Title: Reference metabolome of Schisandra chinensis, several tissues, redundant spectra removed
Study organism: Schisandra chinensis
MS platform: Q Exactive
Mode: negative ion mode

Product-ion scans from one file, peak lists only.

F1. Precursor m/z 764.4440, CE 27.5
++ 5–25 %: 80.9652
++++ > 60 %: 61.9883

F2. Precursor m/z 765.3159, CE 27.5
+ ≤ 5 %: 116.9725
++ 5–25 %: 99.9260 117.0195 117.9289
++++ > 60 %: 116.9288

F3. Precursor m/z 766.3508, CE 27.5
++++ > 60 %: 61.9884

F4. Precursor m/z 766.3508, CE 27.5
++++ > 60 %: 61.9883

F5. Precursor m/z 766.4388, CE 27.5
+ ≤ 5 %: 83.0502 101.0244
++ 5–25 %: 210.1217 227.1286 235.0824 253.0930 278.2207
++++ > 60 %: 209.1183 277.2173

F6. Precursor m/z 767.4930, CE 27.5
+ ≤ 5 %: 89.0245
++ 5–25 %: 60.9931
++++ > 60 %: 88.9881

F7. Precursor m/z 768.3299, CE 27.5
++ 5–25 %: 96.9602
++++ > 60 %: 61.9883

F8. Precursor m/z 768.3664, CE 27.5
++++ > 60 %: 61.9884

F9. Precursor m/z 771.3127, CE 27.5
+ ≤ 5 %: 265.0760
++ 5–25 %: 61.9883 78.9591 209.1185
++++ > 60 %: 96.9602

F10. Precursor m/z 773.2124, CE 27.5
++ 5–25 %: 99.9259 117.9288
++++ > 60 %: 116.9287

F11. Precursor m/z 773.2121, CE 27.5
++ 5–25 %: 99.9259 117.9288
++++ > 60 %: 116.9287

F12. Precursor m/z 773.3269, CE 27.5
++ 5–25 %: 78.9591
++++ > 60 %: 96.9602

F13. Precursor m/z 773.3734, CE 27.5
+ ≤ 5 %: 106.0412 185.1167 263.1286 326.2532 328.2155 446.2111
++ 5–25 %: 210.1220 219.1394 253.0943 327.2184 445.2073 773.3752
+++ 25–60 %: 227.1289
++++ > 60 %: 209.1184

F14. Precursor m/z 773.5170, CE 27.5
++ 5–25 %: 86.0671 136.9866 141.9808 163.1481 183.7798 340.1123 415.3672 539.7178 671.0735 686.8284
++++ > 60 %: 61.9884

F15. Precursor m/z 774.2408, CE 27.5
+ ≤ 5 %: 96.9601
++ 5–25 %: 116.9287
++++ > 60 %: 61.9883

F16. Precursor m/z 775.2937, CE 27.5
++ 5–25 %: 69.0662
++++ > 60 %: 59.0138 103.0151

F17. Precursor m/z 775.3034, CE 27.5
+ ≤ 5 %: 192.0597
++ 5–25 %: 85.0296 353.0879
++++ > 60 %: 191.0562

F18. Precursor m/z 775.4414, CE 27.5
++ 5–25 %: 59.9654 212.2066
+++ 25–60 %: 57.0346 132.8876 221.2319 228.7947 418.6778
++++ > 60 %: 61.9883 469.3303

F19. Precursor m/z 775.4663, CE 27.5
++ 5–25 %: 78.9591 96.9694
++++ > 60 %: 96.9603

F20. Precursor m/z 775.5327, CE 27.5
++++ > 60 %: 61.9883

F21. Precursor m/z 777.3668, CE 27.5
++ 5–25 %: 103.0048
++++ > 60 %: 59.0138 103.0150

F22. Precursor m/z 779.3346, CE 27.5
++ 5–25 %: 60.9931
++++ > 60 %: 88.9881

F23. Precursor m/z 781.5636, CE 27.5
++ 5–25 %: 61.9881 78.9591 160.8693 239.0369 295.2284 318.0532 466.5642 482.1393 486.3317
++++ > 60 %: 485.3270

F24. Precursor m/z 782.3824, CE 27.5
++++ > 60 %: 61.9883

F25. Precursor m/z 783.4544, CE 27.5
+ ≤ 5 %: 83.0500
++ 5–25 %: 59.0138 61.9882 210.1217 227.1299 253.0925 278.2211
+++ 25–60 %: 277.2174
++++ > 60 %: 209.1184

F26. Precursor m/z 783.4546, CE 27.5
+ ≤ 5 %: 71.0138 83.0503 235.0825
++ 5–25 %: 59.0139 61.9882 80.9652 210.1215 227.1286 253.0930 278.2213
++++ > 60 %: 209.1185 277.2175

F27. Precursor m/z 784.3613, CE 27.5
++++ > 60 %: 61.9884

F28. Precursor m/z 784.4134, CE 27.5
++++ > 60 %: 61.9884

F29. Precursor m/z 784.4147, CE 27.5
++++ > 60 %: 61.9883

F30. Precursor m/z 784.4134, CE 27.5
+ ≤ 5 %: 784.4250
++++ > 60 %: 61.9884

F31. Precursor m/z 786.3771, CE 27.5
++++ > 60 %: 61.9883

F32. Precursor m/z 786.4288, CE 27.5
++++ > 60 %: 61.9883

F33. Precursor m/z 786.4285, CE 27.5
++++ > 60 %: 61.9883

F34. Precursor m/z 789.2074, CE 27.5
++ 5–25 %: 99.9260 117.9289
++++ > 60 %: 116.9287

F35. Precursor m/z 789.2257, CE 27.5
+ ≤ 5 %: 173.0455
++ 5–25 %: 164.0437 191.0562
+++ 25–60 %: 119.0504 337.0930
++++ > 60 %: 163.0403

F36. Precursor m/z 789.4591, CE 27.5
+ ≤ 5 %: 205.1230 209.1185
++ 5–25 %: 71.0139 192.1159 222.1579 237.1093 294.1793
+++ 25–60 %: 220.1470
++++ > 60 %: 221.1547 236.1055 293.1762

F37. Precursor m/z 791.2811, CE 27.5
+ ≤ 5 %: 117.0195
++ 5–25 %: 99.9259 117.9288
++++ > 60 %: 116.9287

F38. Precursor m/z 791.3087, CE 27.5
+ ≤ 5 %: 94.9809 235.9176 428.0316 555.2568
++ 5–25 %: 80.9653 96.9697 99.9260 115.9209 116.9287 180.9009 209.1180 225.0084 236.9262 519.0721 755.2842 756.2888
+++ 25–60 %: 152.9961 179.8923 196.8949 791.3049
++++ > 60 %: 61.9884 78.9591

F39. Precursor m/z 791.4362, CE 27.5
++ 5–25 %: 78.9590 186.9691 227.1279 253.0927 326.1163 369.1415 445.2059
+++ 25–60 %: 277.2171
++++ > 60 %: 61.9884 209.1188

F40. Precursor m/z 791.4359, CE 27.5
+++ 25–60 %: 78.9591 135.1798 405.9410 420.8543
++++ > 60 %: 61.9883

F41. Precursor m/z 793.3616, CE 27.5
+ ≤ 5 %: 209.1179
++ 5–25 %: 103.0046
++++ > 60 %: 59.0138 103.0150

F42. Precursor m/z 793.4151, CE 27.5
+ ≤ 5 %: 59.0139 71.0138 172.1064 201.1135 461.2040 513.3074
++ 5–25 %: 207.1027 235.0822 253.0928 278.2210 443.1923 721.4216
+++ 25–60 %: 61.9883 225.1133
++++ > 60 %: 171.1028 277.2174

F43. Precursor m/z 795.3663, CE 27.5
++ 5–25 %: 60.9931
++++ > 60 %: 88.9882

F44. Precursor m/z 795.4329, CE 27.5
++ 5–25 %: 99.9259 117.9288
++++ > 60 %: 116.9287

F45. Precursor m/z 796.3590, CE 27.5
++ 5–25 %: 469.2961 514.2892 634.3061 796.3580
+++ 25–60 %: 513.2859
++++ > 60 %: 120.0126

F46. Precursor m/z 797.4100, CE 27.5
+ ≤ 5 %: 61.9884 423.3286
++ 5–25 %: 69.0770 492.3181 505.3318 797.4100
++++ > 60 %: 491.3145

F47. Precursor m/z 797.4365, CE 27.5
+ ≤ 5 %: 87.0088 106.9811 122.9761
++ 5–25 %: 71.0138 78.9860 79.9574 94.9809 134.9760 148.9915 152.9865 164.9866 225.0076
++++ > 60 %: 80.9652 797.4364

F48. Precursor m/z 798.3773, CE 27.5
++++ > 60 %: 61.9883

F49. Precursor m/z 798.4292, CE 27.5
++++ > 60 %: 61.9884

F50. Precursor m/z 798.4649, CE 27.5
+ ≤ 5 %: 210.1218
++ 5–25 %: 227.1292 235.0824 253.0928 278.2209 454.3400
++++ > 60 %: 209.1184 277.2174

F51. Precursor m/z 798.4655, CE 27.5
+ ≤ 5 %: 61.9884 75.0090 83.0505 225.0079
++ 5–25 %: 78.9591 80.9653 201.1134 210.1218 227.1293 241.0127 253.0929 255.2335 278.2207 781.4089
+++ 25–60 %: 277.2175
++++ > 60 %: 209.1185

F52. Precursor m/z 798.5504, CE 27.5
++ 5–25 %: 63.0483 67.0831 90.0986 92.8857 153.1006 279.3440 383.1840 652.8874 693.9969 726.6065
++++ > 60 %: 85.0044

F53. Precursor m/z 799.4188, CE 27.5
++ 5–25 %: 61.9883 71.0138 78.9859 79.9574 94.9810 96.9698 116.9287 134.9761 148.9915 152.9863 164.9864 201.1134 209.1184 225.0074 241.0123 255.2331 710.3869 781.4067
+++ 25–60 %: 78.9591 709.3835
++++ > 60 %: 80.9652 799.4193

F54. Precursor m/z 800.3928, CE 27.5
++++ > 60 %: 61.9883

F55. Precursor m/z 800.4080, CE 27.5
++++ > 60 %: 61.9883

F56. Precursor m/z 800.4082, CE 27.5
++++ > 60 %: 61.9883

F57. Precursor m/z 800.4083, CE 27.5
++++ > 60 %: 61.9883

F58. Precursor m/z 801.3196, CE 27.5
+ ≤ 5 %: 93.0346 192.0596 609.1259
++ 5–25 %: 85.0297 337.0930
++++ > 60 %: 191.0562

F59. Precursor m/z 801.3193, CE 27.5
++ 5–25 %: 85.0296 337.0930
++++ > 60 %: 191.0563

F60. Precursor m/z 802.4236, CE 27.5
++++ > 60 %: 61.9884

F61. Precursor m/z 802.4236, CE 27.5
++++ > 60 %: 61.9883

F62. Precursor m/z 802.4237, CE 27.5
++++ > 60 %: 61.9883

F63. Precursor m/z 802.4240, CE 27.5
++++ > 60 %: 61.9884
